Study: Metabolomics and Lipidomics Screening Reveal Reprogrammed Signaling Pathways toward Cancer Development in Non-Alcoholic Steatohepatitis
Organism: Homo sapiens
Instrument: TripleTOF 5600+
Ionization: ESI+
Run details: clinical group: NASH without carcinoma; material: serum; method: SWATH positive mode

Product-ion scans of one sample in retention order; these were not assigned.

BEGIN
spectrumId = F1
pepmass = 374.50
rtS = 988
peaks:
[95.0853,6]
[105.0702,5]
[121.1011,6]
[133.1016,8]
[135.1157,9]
[147.1173,9]
[149.0228,6]
[149.1317,7]
[161.1326,11]
[175.1484,8]
[201.1633,8]
[215.1794,7]
[221.1527,5]
[247.1681,6]
[257.0717,5]
[275.1994,10]
[339.2658,8]
[357.1337,6]
[357.2774,100]
[358.2825,37]
[359.2816,5]
[371.2645,6]
END

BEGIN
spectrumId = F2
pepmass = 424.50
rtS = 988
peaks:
[195.1196,4]
[215.1774,4]
[275.2007,3]
[339.2748,4]
[357.2795,100]
[358.2822,32]
[359.2852,4]
[371.2510,4]
[375.2896,10]
[376.2922,3]
[393.2987,3]
[401.2166,4]
[403.2458,4]
[407.2772,3]
[408.2961,4]
[409.1466,6]
[409.2821,3]
[410.3233,6]
[415.1217,3]
[415.2782,5]
[419.2036,5]
[421.2332,4]
END

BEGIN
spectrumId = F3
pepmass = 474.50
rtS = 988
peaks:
[104.1075,25]
[125.0005,6]
[184.0741,100]
[185.0755,6]
[207.0342,4]
[257.2281,18]
[299.1391,5]
[311.2596,7]
[341.0176,11]
[342.0225,5]
[352.1359,6]
[429.0903,10]
[445.1189,13]
[447.1151,4]
[453.1798,4]
[453.2424,6]
[463.2136,4]
[464.2835,5]
[465.2586,5]
[465.3380,5]
[468.3016,5]
[469.2094,9]
END

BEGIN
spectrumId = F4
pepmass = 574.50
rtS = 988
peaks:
[337.2762,75]
[338.2789,16]
[441.1021,20]
[464.2826,50]
[521.2445,17]
[527.1746,15]
[543.1444,22]
[551.3022,22]
[553.3101,15]
[557.2934,32]
[558.3040,20]
[559.2056,100]
[560.2016,34]
[560.3410,15]
[561.2166,18]
[561.2971,43]
[561.3782,17]
[562.3290,19]
[563.3401,34]
[565.3271,18]
[567.2900,21]
[568.3182,19]
END

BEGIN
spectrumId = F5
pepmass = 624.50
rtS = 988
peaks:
[221.0811,25]
[287.2363,22]
[317.1833,38]
[337.2716,30]
[355.0676,68]
[356.0695,27]
[361.2727,74]
[496.2725,29]
[579.2924,29]
[601.3273,22]
[603.1069,23]
[603.2907,66]
[609.4310,26]
[610.1827,100]
[611.1820,56]
[612.1804,57]
[613.1812,29]
[613.3300,28]
[615.4305,32]
[616.1736,50]
[621.3604,70]
[622.3235,32]
END

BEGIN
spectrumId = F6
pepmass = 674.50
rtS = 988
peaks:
[329.1448,11]
[357.2775,13]
[429.0843,11]
[431.2503,15]
[465.3048,9]
[616.1716,9]
[653.3627,8]
[655.3230,12]
[657.3023,12]
[658.3257,10]
[659.3197,100]
[660.3206,56]
[661.2603,25]
[661.3347,8]
[662.2582,14]
[663.2791,8]
[664.3312,10]
[665.2499,8]
[666.3629,9]
[671.3054,30]
[672.3098,12]
[674.4939,7]
END

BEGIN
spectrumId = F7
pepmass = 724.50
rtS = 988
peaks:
[184.0748,51]
[327.1024,24]
[343.0766,100]
[344.0721,19]
[345.0796,25]
[357.2866,26]
[606.2851,18]
[701.2283,15]
[702.4838,22]
[703.4017,21]
[710.3981,30]
[711.4393,27]
[712.3624,25]
[712.9907,21]
[713.4075,21]
[713.4900,15]
[715.3873,24]
[718.3354,17]
[719.4049,29]
[720.3411,15]
[721.3223,23]
[722.4227,52]
END

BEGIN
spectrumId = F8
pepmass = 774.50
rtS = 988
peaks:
[184.0753,34]
[357.2818,100]
[358.2849,26]
[375.2925,19]
[376.2936,7]
[393.3026,7]
[737.4542,7]
[749.5728,5]
[758.2266,10]
[758.5758,74]
[759.3901,5]
[759.5735,36]
[760.2337,5]
[760.5743,27]
[761.3699,5]
[761.5934,14]
[762.5873,6]
[766.5618,5]
[768.5662,7]
[768.9270,5]
[769.4562,7]
[770.4889,5]
END

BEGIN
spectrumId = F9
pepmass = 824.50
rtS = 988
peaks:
[184.0730,9]
[343.0747,8]
[357.2807,22]
[415.2763,28]
[416.2870,8]
[431.2558,100]
[432.2625,37]
[433.2541,17]
[532.2800,10]
[785.5801,20]
[786.5961,10]
[805.3881,12]
[806.4692,7]
[807.5692,23]
[808.5732,12]
[809.5842,12]
[810.5937,10]
[818.4607,8]
[820.4495,23]
[820.5280,14]
[821.5193,13]
[822.5220,25]
END

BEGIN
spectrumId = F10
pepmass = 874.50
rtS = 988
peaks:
[112.8938,21]
[469.2133,25]
[489.2158,41]
[505.1940,26]
[532.2811,26]
[843.5886,23]
[852.4898,25]
[852.9674,28]
[854.4080,34]
[857.3856,100]
[858.3846,74]
[859.2792,37]
[859.4109,28]
[861.4722,27]
[861.5946,23]
[862.4433,25]
[862.8720,23]
[863.3908,21]
[864.4183,29]
[865.4065,26]
[865.4998,24]
[872.4941,41]
END

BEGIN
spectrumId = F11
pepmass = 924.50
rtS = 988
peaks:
[511.2103,14]
[516.3075,85]
[517.3049,19]
[527.1819,25]
[528.1707,16]
[532.2742,100]
[533.2902,21]
[534.2707,19]
[603.1204,13]
[903.4625,14]
[903.5121,14]
[905.5407,15]
[906.2555,21]
[907.2245,15]
[908.2518,27]
[909.4291,25]
[913.8871,16]
[914.1825,16]
[915.5820,19]
[916.5092,19]
[918.9921,15]
[919.5776,15]
END

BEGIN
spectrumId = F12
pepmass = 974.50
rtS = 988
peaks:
[527.1858,35]
[532.2878,100]
[567.1408,36]
[673.1976,44]
[848.6212,42]
[922.5007,44]
[951.5222,35]
[951.9998,39]
[952.5275,54]
[953.4803,44]
[954.3062,39]
[954.4221,44]
[954.5941,49]
[956.1917,54]
[958.0879,37]
[959.4500,64]
[960.6440,57]
[962.3282,65]
[962.5211,45]
[964.5961,47]
[965.1911,35]
[968.5635,50]
END

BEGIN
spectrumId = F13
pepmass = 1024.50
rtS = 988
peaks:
[532.2817,64]
[647.1989,45]
[999.9482,31]
[1002.6697,38]
[1004.5480,57]
[1005.7800,38]
[1007.9977,47]
[1009.2210,30]
[1009.5312,73]
[1010.6138,58]
[1011.6691,35]
[1012.8382,31]
[1013.7341,38]
[1014.6263,35]
[1015.3624,100]
[1015.7324,45]
[1016.3754,76]
[1016.6341,35]
[1018.5384,33]
[1018.7650,42]
[1021.3450,32]
[1022.5093,56]
END

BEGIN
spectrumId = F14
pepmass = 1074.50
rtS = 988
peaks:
[619.0811,51]
[694.3568,52]
[975.2158,51]
[1040.5387,53]
[1051.6332,67]
[1051.7297,53]
[1054.3499,77]
[1054.9535,53]
[1055.3368,100]
[1058.0475,60]
[1059.3544,74]
[1060.1036,73]
[1060.7067,53]
[1061.5302,80]
[1063.4613,61]
[1064.6722,60]
[1065.8472,81]
[1066.3300,60]
[1066.5051,54]
[1068.9838,74]
[1069.5342,67]
[1072.4713,60]
END

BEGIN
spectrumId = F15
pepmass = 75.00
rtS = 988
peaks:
[51.0221,5]
[51.9932,2]
[53.0000,9]
[53.0373,7]
[54.0394,2]
[55.0513,5]
[58.0621,1]
[59.0484,100]
[60.0484,10]
[60.0798,6]
[61.0329,28]
[63.0189,1]
[65.0385,3]
[67.0530,2]
[69.0423,18]
[70.0599,7]
[72.0402,2]
[72.0780,3]
[72.9970,3]
END

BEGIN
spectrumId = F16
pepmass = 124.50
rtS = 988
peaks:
[57.0696,6]
[58.0643,48]
[59.0486,31]
[59.0707,19]
[61.0278,6]
[65.0376,19]
[67.0500,6]
[72.0796,13]
[73.0641,16]
[77.0383,11]
[81.0692,5]
[91.0515,8]
[94.0622,5]
[100.0747,6]
[108.0778,8]
[109.0097,9]
[114.0911,13]
[118.0847,100]
[119.0878,8]
[121.0272,11]
[122.0278,6]
[122.0956,8]
END

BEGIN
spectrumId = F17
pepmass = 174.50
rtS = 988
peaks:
[57.0700,23]
[58.0655,18]
[77.0382,25]
[91.0549,23]
[93.0567,18]
[105.0701,20]
[107.0528,25]
[117.0664,23]
[123.0846,19]
[130.0626,20]
[132.0847,23]
[133.0685,22]
[135.0459,50]
[149.0260,52]
[152.0677,21]
[158.1549,100]
[159.1584,18]
[162.1129,22]
[163.0406,19]
[167.0727,33]
[169.0891,25]
[171.0879,19]
END

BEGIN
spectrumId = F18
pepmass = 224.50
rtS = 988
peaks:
[69.0713,19]
[77.0397,19]
[81.0702,17]
[91.0560,29]
[93.0697,37]
[95.0864,20]
[109.1025,20]
[117.0718,18]
[131.0869,18]
[133.1002,23]
[141.0032,18]
[145.1021,27]
[149.0237,100]
[159.0679,39]
[163.0375,17]
[165.0556,42]
[177.1300,18]
[205.1591,83]
[217.1074,25]
[219.1740,42]
[220.1854,32]
[221.1851,20]
END

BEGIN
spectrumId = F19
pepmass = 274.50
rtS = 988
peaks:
[57.0698,3]
[119.0831,2]
[121.0274,3]
[133.1006,2]
[135.1170,2]
[149.0229,100]
[150.0252,12]
[161.0979,2]
[201.0461,3]
[205.0862,6]
[217.1511,2]
[223.0985,2]
[249.1857,2]
[251.1913,2]
[253.1145,2]
[255.1727,2]
[256.2996,11]
[257.2985,2]
[265.1781,3]
[269.2124,2]
[270.2816,4]
[270.3137,2]
END

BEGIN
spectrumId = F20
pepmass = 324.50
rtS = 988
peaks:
[81.0695,48]
[105.0661,46]
[129.0178,62]
[133.0954,46]
[135.1146,50]
[173.1338,45]
[185.0816,96]
[197.9260,56]
[262.2479,46]
[277.8914,67]
[295.2223,79]
[303.2867,56]
[304.2962,66]
[305.2728,57]
[307.2023,57]
[309.1822,92]
[312.3275,100]
[318.2920,68]
[321.1283,52]
[321.2561,68]
[322.2498,49]
[322.2966,58]
END

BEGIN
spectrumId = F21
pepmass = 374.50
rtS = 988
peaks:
[95.0849,5]
[121.1020,5]
[133.0985,7]
[135.1168,11]
[147.1158,6]
[149.0221,8]
[149.1310,6]
[161.1299,9]
[175.1468,8]
[201.1640,5]
[215.1789,7]
[220.1701,5]
[247.1682,6]
[257.0730,5]
[275.1979,5]
[339.2609,10]
[357.1313,7]
[357.2773,100]
[358.2816,35]
[359.2871,6]
[371.2763,5]
[372.3081,7]
END

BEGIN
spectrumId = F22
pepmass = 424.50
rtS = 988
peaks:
[133.1034,5]
[135.1165,5]
[149.0249,6]
[161.1335,5]
[195.1311,5]
[215.1798,5]
[221.0845,5]
[295.1116,6]
[339.2693,8]
[357.2823,100]
[358.2867,31]
[359.2911,7]
[375.2878,10]
[401.2331,5]
[403.2372,7]
[408.2918,5]
[409.1455,19]
[410.1522,5]
[410.3290,12]
[415.1260,9]
[415.2624,10]
[419.2169,11]
END

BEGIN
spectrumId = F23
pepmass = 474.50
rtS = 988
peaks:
[104.1080,19]
[125.0009,4]
[141.0193,4]
[184.0746,100]
[185.0780,6]
[257.2310,11]
[311.2613,6]
[337.2773,10]
[341.0188,11]
[342.0220,4]
[352.1313,7]
[429.0894,7]
[445.1192,9]
[446.1219,5]
[452.3075,4]
[453.1742,6]
[453.2390,7]
[462.1504,5]
[464.2795,7]
[465.3117,5]
[468.3193,4]
[469.2184,6]
END

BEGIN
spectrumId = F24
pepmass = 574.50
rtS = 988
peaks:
[337.2708,77]
[397.1089,13]
[441.1026,22]
[464.2823,23]
[465.2767,12]
[521.2417,19]
[527.1639,16]
[551.2900,15]
[552.3615,14]
[553.3104,31]
[555.2972,31]
[559.1987,100]
[560.2037,50]
[561.2924,37]
[561.4747,13]
[563.3135,32]
[564.3167,13]
[565.3325,14]
[566.3417,14]
[567.2865,23]
[568.3177,13]
[570.4377,20]
END

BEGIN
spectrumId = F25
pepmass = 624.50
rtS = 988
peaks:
[317.1876,44]
[337.2776,22]
[355.0721,58]
[361.2740,87]
[371.1987,21]
[496.2820,30]
[603.2971,69]
[604.3000,34]
[609.3324,20]
[610.1828,100]
[611.1865,74]
[612.1916,40]
[612.3539,19]
[613.1652,25]
[613.3268,23]
[615.4410,32]
[616.1791,57]
[616.4517,24]
[617.1826,27]
[617.4401,20]
[621.3532,78]
[622.3439,33]
END

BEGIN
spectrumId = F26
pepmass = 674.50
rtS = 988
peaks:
[329.1481,14]
[357.2820,19]
[410.3240,11]
[429.0861,9]
[430.0932,9]
[431.2574,9]
[465.3040,11]
[616.1667,12]
[654.2846,9]
[655.3324,9]
[657.3143,25]
[658.3027,11]
[659.3207,100]
[660.3256,49]
[660.4709,9]
[661.2629,19]
[661.3246,14]
[662.2565,12]
[665.2148,10]
[665.3867,8]
[666.3485,9]
[671.3055,16]
END

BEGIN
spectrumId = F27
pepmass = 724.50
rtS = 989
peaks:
[184.0718,25]
[327.1016,21]
[343.0752,100]
[345.0694,20]
[603.0928,15]
[701.2260,15]
[701.5675,22]
[702.3815,17]
[702.4726,24]
[703.3318,21]
[706.5195,15]
[709.3588,33]
[710.3766,25]
[710.4290,37]
[711.4147,36]
[712.2607,15]
[713.3617,15]
[719.3077,21]
[719.4029,25]
[720.3216,49]
[721.3183,20]
[722.4274,15]
END

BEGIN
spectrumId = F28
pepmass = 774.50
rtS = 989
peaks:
[184.0737,38]
[357.2795,92]
[358.2815,26]
[375.2861,31]
[376.2953,6]
[737.4483,7]
[749.5716,12]
[751.4166,6]
[753.4388,6]
[754.4124,8]
[757.3593,7]
[758.2305,10]
[758.5659,100]
[759.5691,45]
[760.2198,8]
[760.5698,36]
[761.5730,14]
[762.5665,8]
[768.5892,8]
[770.4368,6]
[770.5027,7]
[772.5385,9]
END

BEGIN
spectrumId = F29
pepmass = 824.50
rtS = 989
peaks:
[184.0707,9]
[357.2787,20]
[375.2861,8]
[410.3271,10]
[415.2764,36]
[416.2836,9]
[431.2545,100]
[432.2559,32]
[433.2569,12]
[785.5872,25]
[786.5965,13]
[807.3853,8]
[807.5792,21]
[808.3975,8]
[808.5697,22]
[809.5943,10]
[810.5860,12]
[815.3910,8]
[820.4483,15]
[820.5187,16]
[821.5019,10]
[822.5289,30]
END

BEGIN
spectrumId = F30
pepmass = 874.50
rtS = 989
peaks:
[343.0714,25]
[469.2117,37]
[473.2469,24]
[489.2266,35]
[490.2208,26]
[532.2790,27]
[601.1002,24]
[851.0825,24]
[851.6318,23]
[853.4055,24]
[854.3641,27]
[857.3820,100]
[858.3991,49]
[859.4124,31]
[859.5329,22]
[860.4962,26]
[861.4933,31]
[863.3900,36]
[865.4995,23]
[866.4915,22]
[870.4966,31]
[872.4845,29]
END
